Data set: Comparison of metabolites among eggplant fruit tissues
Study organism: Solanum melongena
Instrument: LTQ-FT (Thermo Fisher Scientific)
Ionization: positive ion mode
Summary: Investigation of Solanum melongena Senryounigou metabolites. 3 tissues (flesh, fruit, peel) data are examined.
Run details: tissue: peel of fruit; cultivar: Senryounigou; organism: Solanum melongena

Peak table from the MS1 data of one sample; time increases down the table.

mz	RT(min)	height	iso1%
1080.321	17.34	9.8e3	54
355.083	17.34	4.9e3	-
177.549	17.45	1.0e4	-
502.255	17.45	8.7e3	-
534.281	17.52	3.0e4	-
428.155	17.52	2.4e4	-
372.129	17.52	2.1e4	22
378.035	17.52	1.2e4	-
380.032	17.52	8.9e3	-
726.190	17.52	4.9e3	-
534.262	17.52	4.6e3	-
355.102	17.55	3.2e5	18
355.106	17.55	4.8e4	14
726.225	17.55	3.6e4	51
177.550	17.55	1.4e4	15
177.551	17.55	7.9e3	27
177.552	17.55	7.1e3	-
726.243	17.55	4.7e3	68
355.094	17.59	4.9e4	18
355.085	17.59	3.4e4	16
177.549	17.59	1.5e4	15
709.197	17.59	6.4e3	-
177.546	17.59	4.8e3	-
469.245	17.66	8.4e3	-
472.245	17.73	3.2e4	11
1117.082	17.73	5.6e3	-
472.253	17.73	4.8e3	-
1116.882	17.73	4.5e3	-
235.180	17.76	1.1e4	28
829.397	17.83	4.2e3	-
504.270	17.86	1.6e5	24
504.253	17.86	2.1e4	28
252.132	17.86	6.4e3	-
504.281	17.90	1.3e4	38
504.297	17.90	5.2e3	-
470.229	17.96	8.8e3	-
603.219	17.96	5.7e3	-
707.182	18.09	2.5e4	47
724.209	18.09	9.7e3	-
1289.344	18.09	4.3e3	-
